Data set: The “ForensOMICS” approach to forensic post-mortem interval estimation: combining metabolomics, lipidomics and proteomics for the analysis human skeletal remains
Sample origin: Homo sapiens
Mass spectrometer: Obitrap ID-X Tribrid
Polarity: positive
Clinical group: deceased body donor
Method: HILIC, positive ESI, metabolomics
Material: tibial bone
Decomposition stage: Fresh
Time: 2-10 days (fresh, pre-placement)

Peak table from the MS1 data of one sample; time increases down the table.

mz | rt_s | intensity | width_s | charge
858.6867 | 102 | 1.6e5 | 4 | -
531.3699 | 102 | 1.5e5 | 3 | -
682.5802 | 102 | 1.2e5 | 4 | -
743.5697 | 102 | 1.1e5 | 3 | -
422.3469 | 102 | 9.2e4 | 4 | -
746.4818 | 102 | 9.2e4 | 2 | -
874.6820 | 102 | 2.2e5 | 6 | 1
361.2217 | 102 | 1.3e5 | 3 | -
369.1247 | 102 | 1.2e5 | 3 | -
526.8941 | 103 | 1.3e5 | 9 | -
504.3814 | 103 | 1.2e5 | 3 | -
449.3821 | 103 | 7.5e4 | 2 | -
556.4040 | 104 | 3.4e5 | 6 | 2
463.3987 | 104 | 3.4e5 | 3 | -
209.1530 | 104 | 3.4e5 | 3 | -
742.5661 | 104 | 3.1e5 | 6 | -
173.1320 | 104 | 2.1e5 | 3 | -
831.6585 | 104 | 2.0e5 | 6 | -
800.0571 | 104 | 1.9e5 | 7 | -
709.4436 | 104 | 1.8e5 | 5 | -
690.4929 | 104 | 1.7e5 | 4 | -
554.4243 | 104 | 1.7e5 | 3 | -
155.0464 | 104 | 1.7e5 | 5 | -
635.4765 | 104 | 1.5e5 | 3 | -
932.7218 | 104 | 1.3e5 | 6 | -
163.1477 | 104 | 1.3e5 | 3 | -
534.8926 | 104 | 1.3e5 | 8 | -
208.1690 | 104 | 1.1e5 | 3 | -
440.2671 | 105 | 3.3e5 | 4 | -
665.4187 | 105 | 3.0e5 | 5 | -
408.3318 | 105 | 2.7e5 | 4 | -
814.0729 | 105 | 2.5e5 | 5 | -
846.6476 | 105 | 2.5e5 | 3 | -
512.3783 | 105 | 2.3e5 | 6 | 2
118.0859 | 105 | 2.2e5 | 6 | -
575.4656 | 105 | 2.0e5 | 3 | -
191.1426 | 105 | 1.7e5 | 3 | -
167.0786 | 105 | 1.7e5 | 5 | -
710.9976 | 105 | 3.3e5 | 3 | -
549.4828 | 105 | 3.3e5 | 3 | -
497.3870 | 105 | 3.1e5 | 6 | -
778.0442 | 105 | 2.9e5 | 3 | -
686.5389 | 105 | 2.8e5 | 4 | -
189.1116 | 105 | 2.6e5 | 3 | -
580.5135 | 105 | 2.6e5 | 2 | -
668.4756 | 105 | 2.4e5 | 4 | -
626.4960 | 105 | 2.3e5 | 5 | -
879.6090 | 105 | 2.2e5 | 5 | -
305.2467 | 105 | 2.0e5 | 5 | -
732.5089 | 105 | 2.0e5 | 3 | -
340.2840 | 105 | 2.0e5 | 6 | -
836.0857 | 105 | 1.9e5 | 11 | -
563.0668 | 105 | 1.9e5 | 9 | -
621.3919 | 105 | 1.8e5 | 6 | -
300.2006 | 105 | 1.7e5 | 6 | -
652.4106 | 105 | 1.7e5 | 5 | -
753.4696 | 105 | 1.7e5 | 7 | -
624.4823 | 105 | 1.7e5 | 4 | -
395.2114 | 106 | 8.5e4 | 4 | -
531.3857 | 106 | 3.1e5 | 2 | -
865.6201 | 106 | 2.5e5 | 3 | -
281.2468 | 106 | 1.2e5 | 9 | -
628.4621 | 107 | 3.4e5 | 6 | -
307.2472 | 107 | 3.1e5 | 5 | -
291.2523 | 107 | 2.9e5 | 5 | -
305.2679 | 107 | 2.7e5 | 6 | -
622.9449 | 107 | 2.6e5 | 9 | -
407.3363 | 107 | 2.5e5 | 4 | -
277.1274 | 107 | 2.3e5 | 5 | -
705.5109 | 107 | 2.2e5 | 2 | -
644.5066 | 107 | 1.9e5 | 3 | -
157.0491 | 107 | 1.8e5 | 3 | -
654.4504 | 107 | 1.1e5 | 5 | -
312.2194 | 107 | 1.0e5 | 2 | -
203.0909 | 107 | 1.4e5 | 3 | -
356.2792 | 107 | 1.2e5 | 5 | -
192.1377 | 107 | 7.5e4 | 7 | -
643.4951 | 108 | 1.3e5 | 5 | -
452.3209 | 108 | 7.2e4 | 5 | -
768.5373 | 109 | 2.8e5 | 5 | 2
327.2310 | 109 | 2.6e5 | 8 | -
775.6219 | 109 | 2.5e5 | 6 | -
354.2634 | 109 | 2.4e5 | 4 | -
716.5143 | 109 | 2.3e5 | 3 | 1
195.1375 | 109 | 2.3e5 | 4 | -
325.2153 | 109 | 2.1e5 | 9 | -
284.1882 | 109 | 1.9e5 | 3 | -
592.7520 | 109 | 1.6e5 | 6 | -
454.3736 | 109 | 1.4e5 | 6 | -
799.5544 | 109 | 1.4e5 | 5 | -
629.4665 | 109 | 1.4e5 | 6 | -
440.3577 | 109 | 1.3e5 | 6 | -
358.2947 | 109 | 1.3e5 | 2 | -
173.1532 | 109 | 1.1e5 | 3 | -
151.1113 | 109 | 7.8e4 | 4 | -
532.3836 | 110 | 3.3e5 | 3 | -
725.0133 | 110 | 3.3e5 | 3 | -
688.4828 | 110 | 3.1e5 | 3 | -
576.4097 | 110 | 2.9e5 | 3 | -
710.4961 | 110 | 2.7e5 | 2 | -
746.5239 | 110 | 2.7e5 | 5 | 2
760.5762 | 110 | 2.7e5 | 6 | -
293.1951 | 110 | 2.7e5 | 6 | -
672.4884 | 110 | 2.4e5 | 6 | 1
620.4359 | 110 | 2.4e5 | 3 | -
804.6024 | 110 | 2.0e5 | 7 | -
312.2525 | 110 | 1.8e5 | 6 | -
790.5489 | 110 | 1.8e5 | 5 | -
498.3996 | 110 | 1.7e5 | 4 | -
760.5399 | 110 | 1.6e5 | 5 | -
100.5227 | 110 | 1.6e5 | 6 | -
100.5207 | 110 | 1.6e5 | 5 | -
443.3046 | 110 | 1.5e5 | 3 | -
577.7430 | 110 | 1.4e5 | 5 | -
341.2106 | 110 | 1.4e5 | 4 | -
760.4611 | 110 | 1.1e5 | 3 | -
338.2682 | 110 | 1.1e5 | 3 | -
396.3314 | 110 | 9.3e4 | 5 | -
105.5243 | 110 | 9.0e4 | 6 | -
397.3691 | 110 | 8.9e4 | 3 | -
716.4365 | 110 | 8.9e4 | 5 | -
320.2291 | 110 | 8.2e4 | 3 | -
346.2583 | 110 | 8.2e4 | 5 | -
100.6326 | 110 | 7.1e4 | 5 | -
368.3155 | 110 | 6.9e4 | 3 | -
732.5089 | 110 | 1.8e5 | 5 | 2
328.2839 | 110 | 1.6e5 | 5 | -
656.4547 | 110 | 1.6e5 | 3 | -
584.9288 | 110 | 1.5e5 | 3 | -
177.1127 | 110 | 6.2e4 | 5 | -
606.9394 | 111 | 1.7e5 | 2 | -
202.0771 | 111 | 1.1e5 | 9 | -
217.1615 | 111 | 2.3e5 | 4 | -
370.2585 | 111 | 1.9e5 | 6 | -
761.5804 | 111 | 1.6e5 | 6 | -
416.2673 | 111 | 1.5e5 | 3 | -
398.2893 | 111 | 1.5e5 | 6 | -
269.2104 | 111 | 1.3e5 | 6 | -
105.4126 | 111 | 1.3e5 | 8 | -
235.1688 | 111 | 1.1e5 | 7 | -
315.2520 | 111 | 1.1e5 | 5 | -
158.1534 | 111 | 1.0e5 | 3 | -
521.3835 | 112 | 1.7e5 | 3 | -
193.1581 | 113 | 9.5e4 | 5 | -
363.2193 | 113 | 3.4e5 | 3 | -
587.4211 | 113 | 2.4e5 | 3 | -
101.0594 | 113 | 1.3e5 | 4 | -
370.2947 | 113 | 1.1e5 | 9 | -
749.5370 | 114 | 2.8e5 | 6 | -
331.2123 | 114 | 2.7e5 | 3 | -
460.2934 | 114 | 2.6e5 | 3 | -
661.4859 | 114 | 2.1e5 | 4 | -
520.3937 | 114 | 1.9e5 | 6 | -
656.4001 | 114 | 1.7e5 | 3 | -
214.1796 | 114 | 1.4e5 | 4 | -
105.4146 | 114 | 1.4e5 | 7 | -
110.3044 | 114 | 1.1e5 | 7 | -
110.3065 | 114 | 1.1e5 | 7 | -
102.2998 | 114 | 9.9e4 | 4 | -
105.5260 | 114 | 8.9e4 | 5 | -
102.2980 | 114 | 8.6e4 | 7 | -
190.1255 | 114 | 1.8e5 | 5 | -
437.3731 | 115 | 3.3e5 | 6 | -
207.1585 | 115 | 2.4e5 | 4 | -
520.3316 | 115 | 1.4e5 | 5 | -
337.2360 | 116 | 3.4e5 | 10 | -
820.5965 | 116 | 2.6e5 | 6 | -
316.1934 | 116 | 2.5e5 | 3 | -
120.0879 | 116 | 1.8e5 | 4 | -
448.3368 | 116 | 1.7e5 | 5 | -
291.1949 | 116 | 1.7e5 | 16 | -
142.8587 | 116 | 1.6e5 | 3 | -
112.0817 | 116 | 9.1e4 | 3 | -
477.3575 | 117 | 2.8e5 | 7 | -
340.2844 | 117 | 2.1e5 | 4 | -
148.3622 | 117 | 1.4e5 | 3 | -
333.2050 | 117 | 1.3e5 | 6 | -
363.2524 | 117 | 1.3e5 | 12 | -
586.4327 | 117 | 3.3e5 | 3 | -
311.2208 | 117 | 2.9e5 | 15 | -
309.2265 | 117 | 2.6e5 | 6 | -
541.9046 | 117 | 2.5e5 | 5 | -
275.1998 | 117 | 1.8e5 | 11 | -
548.9003 | 118 | 3.4e5 | 4 | -
521.3271 | 118 | 1.2e5 | 4 | -
499.3705 | 119 | 3.3e5 | 7 | -
227.1636 | 119 | 2.3e5 | 6 | -
159.3654 | 119 | 1.6e5 | 3 | -
719.5005 | 119 | 1.5e5 | 4 | -
153.8623 | 119 | 1.4e5 | 2 | -
153.8658 | 119 | 1.4e5 | 2 | -
159.4909 | 119 | 1.1e5 | 2 | -
554.3925 | 119 | 3.2e5 | 4 | -
597.7491 | 119 | 2.7e5 | 4 | -
866.0965 | 119 | 2.4e5 | 3 | -
159.3691 | 119 | 1.6e5 | 2 | -
564.3580 | 119 | 1.4e5 | 7 | -
651.1196 | 120 | 2.5e5 | 3 | -
608.0958 | 120 | 1.8e5 | 3 | -
665.7944 | 120 | 1.4e5 | 5 | -
717.5200 | 121 | 2.9e5 | 2 | 2
652.4715 | 121 | 1.6e5 | 3 | -
170.3758 | 121 | 1.4e5 | 5 | -
164.8724 | 121 | 1.3e5 | 4 | -
170.3721 | 121 | 1.3e5 | 5 | -
164.8689 | 121 | 1.2e5 | 3 | -
170.5012 | 121 | 1.1e5 | 3 | -
739.5344 | 122 | 3.0e5 | 3 | -
680.4820 | 122 | 3.0e5 | 9 | -
209.1529 | 122 | 2.2e5 | 3 | -
175.8754 | 122 | 1.7e5 | 3 | -
696.4982 | 122 | 1.7e5 | 4 | -
176.0009 | 122 | 1.3e5 | 3 | -
319.2260 | 122 | 1.4e5 | 6 | -
370.2948 | 122 | 1.2e5 | 11 | -
340.2840 | 123 | 3.0e5 | 3 | -
351.2144 | 123 | 2.4e5 | 16 | -
181.3783 | 123 | 1.7e5 | 3 | -
400.3052 | 123 | 1.8e5 | 3 | -
564.3583 | 123 | 1.3e5 | 6 | -
149.0228 | 123 | 7.1e4 | 3 | -
680.9786 | 124 | 3.3e5 | 4 | -
783.5586 | 124 | 3.0e5 | 3 | 2
496.3841 | 124 | 2.2e5 | 3 | -
181.3829 | 124 | 1.7e5 | 3 | -
702.4984 | 124 | 1.7e5 | 4 | -
377.2300 | 125 | 3.4e5 | 6 | -
740.5269 | 125 | 3.1e5 | 3 | -
724.5143 | 125 | 2.4e5 | 5 | -
583.0746 | 125 | 2.2e5 | 4 | -
739.0192 | 125 | 2.2e5 | 4 | -
186.8863 | 125 | 2.1e5 | 2 | -
186.8816 | 125 | 2.1e5 | 2 | -
177.8749 | 125 | 1.5e5 | 2 | -
637.1119 | 125 | 1.5e5 | 6 | -
398.2895 | 125 | 1.5e5 | 5 | -
177.8786 | 125 | 1.4e5 | 2 | -
192.3850 | 125 | 1.3e5 | 3 | -
403.2451 | 125 | 1.1e5 | 4 | -
134.0596 | 126 | 3.0e5 | 3 | -
702.9924 | 126 | 2.6e5 | 4 | -
513.3661 | 126 | 2.2e5 | 6 | 3
725.0051 | 127 | 3.1e5 | 3 | -
828.0882 | 127 | 2.2e5 | 3 | -
266.1721 | 127 | 2.0e5 | 3 | -
520.3778 | 127 | 2.7e5 | 3 | -
783.0464 | 127 | 2.6e5 | 3 | -
769.0348 | 127 | 1.8e5 | 3 | -
758.0369 | 128 | 2.1e5 | 3 | -
747.0183 | 128 | 2.0e5 | 6 | -
504.0223 | 128 | 1.8e5 | 3 | -
193.1428 | 128 | 1.6e5 | 4 | -
510.7005 | 129 | 3.0e5 | 4 | -
319.2259 | 129 | 2.3e5 | 6 | -
215.1247 | 129 | 1.4e5 | 5 | -
562.7224 | 129 | 3.1e5 | 3 | -
111.0912 | 129 | 3.1e5 | 3 | -
230.1744 | 129 | 2.9e5 | 2 | -
237.1688 | 129 | 2.8e5 | 5 | -
310.2368 | 130 | 3.1e5 | 5 | -
587.0787 | 130 | 3.0e5 | 5 | -
376.2458 | 130 | 2.4e5 | 4 | -
301.2151 | 130 | 1.9e5 | 3 | -
378.2613 | 130 | 1.6e5 | 3 | -
337.2363 | 130 | 1.6e5 | 6 | -
309.2051 | 130 | 1.0e5 | 4 | -
601.7534 | 131 | 2.4e5 | 5 | 3
367.2096 | 131 | 1.4e5 | 5 | -
195.1375 | 131 | 1.1e5 | 5 | -
198.1483 | 132 | 1.9e5 | 3 | -
530.0389 | 132 | 1.8e5 | 3 | -
277.2153 | 132 | 1.1e5 | 5 | -
375.2132 | 132 | 1.0e5 | 2 | -
325.1981 | 132 | 9.3e4 | 3 | -
225.1480 | 132 | 8.5e4 | 3 | -
268.1746 | 132 | 7.7e4 | 3 | -
644.4563 | 132 | 2.4e5 | 2 | -
544.3800 | 132 | 2.2e5 | 3 | 3
594.0892 | 132 | 2.2e5 | 5 | -
535.9007 | 132 | 1.9e5 | 4 | -
631.1095 | 132 | 1.5e5 | 5 | -
683.4690 | 132 | 1.4e5 | 4 | -
391.2098 | 132 | 1.4e5 | 3 | -
155.1061 | 132 | 1.3e5 | 5 | -
419.2400 | 132 | 1.3e5 | 2 | -
317.2103 | 132 | 1.3e5 | 5 | -
363.2021 | 132 | 1.2e5 | 5 | -
395.2408 | 132 | 1.1e5 | 3 | -
417.2245 | 132 | 1.1e5 | 3 | -
197.0916 | 132 | 1.1e5 | 3 | -
508.3247 | 132 | 1.1e5 | 4 | -
478.9742 | 132 | 1.0e5 | 3 | -
187.1072 | 132 | 9.9e4 | 3 | -
100.1819 | 132 | 9.8e4 | 5 | -
283.1510 | 132 | 9.0e4 | 3 | -
194.1171 | 132 | 7.5e4 | 6 | -
514.3886 | 132 | 5.9e4 | 3 | -
209.1377 | 133 | 3.0e5 | 5 | -
229.1177 | 133 | 2.5e5 | 4 | -
807.5537 | 133 | 2.2e5 | 3 | 2
786.0413 | 133 | 2.0e5 | 7 | -
948.7179 | 133 | 1.5e5 | 3 | -
666.9713 | 133 | 1.4e5 | 4 | -
173.1168 | 133 | 9.8e4 | 3 | -
393.2101 | 133 | 9.5e4 | 5 | -
100.1799 | 133 | 8.7e4 | 5 | -
100.2357 | 133 | 8.4e4 | 5 | -
596.5083 | 133 | 8.1e4 | 2 | -
100.2376 | 133 | 7.8e4 | 5 | -
102.6278 | 133 | 5.4e4 | 4 | -
688.4831 | 134 | 2.0e5 | 4 | 2
312.3618 | 134 | 1.8e5 | 4 | -
253.1638 | 134 | 8.2e4 | 4 | -
608.7652 | 135 | 1.8e5 | 5 | -
592.0757 | 135 | 1.5e5 | 3 | -
445.2877 | 135 | 1.1e5 | 3 | -
965.7134 | 135 | 8.0e4 | 3 | -
612.5029 | 135 | 7.7e4 | 3 | -
545.0481 | 135 | 7.3e4 | 6 | -
731.9574 | 135 | 7.0e4 | 7 | -
102.6820 | 135 | 6.4e4 | 4 | -
102.6835 | 135 | 6.1e4 | 3 | -
102.6257 | 135 | 6.0e4 | 5 | -
223.1534 | 135 | 2.9e5 | 6 | -
329.0044 | 135 | 2.0e5 | 4 | -
186.1120 | 135 | 1.8e5 | 5 | -
577.4010 | 135 | 1.6e5 | 6 | -
616.0921 | 135 | 1.5e5 | 6 | 3
580.4285 | 135 | 1.4e5 | 4 | -
342.3726 | 135 | 1.3e5 | 3 | -
287.1594 | 135 | 1.3e5 | 3 | -
309.1414 | 135 | 9.9e4 | 3 | -
599.4220 | 135 | 8.3e4 | 3 | -
103.9552 | 135 | 7.9e4 | 4 | -
425.3103 | 135 | 7.9e4 | 3 | -
348.2528 | 136 | 2.0e5 | 5 | -
829.5672 | 136 | 1.4e5 | 5 | -
710.9978 | 136 | 1.3e5 | 3 | -
559.3899 | 136 | 1.2e5 | 9 | 3
114.0908 | 136 | 1.5e5 | 2 | -
195.1122 | 136 | 8.0e4 | 5 | -
314.1704 | 136 | 5.0e4 | 6 | -
139.0862 | 136 | 4.9e4 | 6 | -
599.0870 | 137 | 2.4e5 | 6 | -
257.0988 | 137 | 1.3e5 | 5 | -
217.1064 | 137 | 1.0e5 | 4 | -
240.1586 | 137 | 7.5e4 | 6 | -
297.2416 | 137 | 7.4e4 | 11 | -
151.0419 | 137 | 6.6e4 | 4 | -
652.9555 | 137 | 6.6e4 | 4 | -
117.1018 | 137 | 6.5e4 | 3 | -
573.7304 | 138 | 1.5e5 | 3 | -
201.1091 | 138 | 1.2e5 | 4 | -
616.9581 | 138 | 1.1e5 | 5 | -
621.8934 | 138 | 8.3e4 | 4 | -
536.4021 | 138 | 7.8e4 | 3 | -
574.0649 | 138 | 7.2e4 | 5 | -
124.0865 | 138 | 5.6e4 | 21 | -
432.2796 | 139 | 3.1e5 | 17 | -
134.0629 | 139 | 2.9e5 | 4 | -
520.3317 | 139 | 2.7e5 | 9 | -
572.4305 | 139 | 2.3e5 | 3 | -
624.4543 | 139 | 2.2e5 | 2 | -
732.5088 | 139 | 2.1e5 | 3 | 2
628.4376 | 139 | 1.9e5 | 5 | -
564.3573 | 139 | 1.8e5 | 6 | -
643.4046 | 139 | 1.8e5 | 4 | -
814.5739 | 139 | 1.7e5 | 3 | -
395.3043 | 139 | 1.7e5 | 3 | -
851.5792 | 139 | 1.6e5 | 3 | 2
687.4308 | 139 | 1.5e5 | 8 | -
832.6338 | 139 | 1.5e5 | 3 | -
777.0359 | 139 | 1.4e5 | 4 | -
696.9818 | 139 | 1.2e5 | 3 | -
652.4095 | 139 | 1.2e5 | 5 | -
731.4571 | 139 | 1.2e5 | 7 | -
749.0365 | 139 | 1.2e5 | 3 | -
718.4928 | 139 | 1.1e5 | 3 | 2
508.6593 | 139 | 1.1e5 | 7 | -
874.0939 | 139 | 1.1e5 | 4 | -
744.5816 | 139 | 1.1e5 | 3 | -
228.2679 | 139 | 9.4e4 | 3 | -
606.7500 | 139 | 7.7e4 | 6 | -
538.0098 | 139 | 7.3e4 | 18 | -
580.9295 | 139 | 6.6e4 | 7 | -
402.2693 | 139 | 5.8e4 | 5 | -
185.0915 | 139 | 5.7e4 | 5 | -
773.6163 | 139 | 5.5e4 | 5 | -
213.1227 | 139 | 5.3e4 | 10 | -
877.6621 | 139 | 5.3e4 | 9 | -
628.7732 | 139 | 5.1e4 | 5 | -
540.4458 | 139 | 4.3e4 | 3 | -
323.1617 | 139 | 9.7e4 | 5 | -
675.4701 | 139 | 9.6e4 | 4 | -
588.4058 | 139 | 8.2e4 | 4 | 3
267.1794 | 139 | 7.5e4 | 6 | -
310.1366 | 139 | 4.8e4 | 6 | -
964.7098 | 140 | 1.4e5 | 3 | -
215.1019 | 140 | 1.1e5 | 5 | -
645.7808 | 140 | 9.3e4 | 3 | -
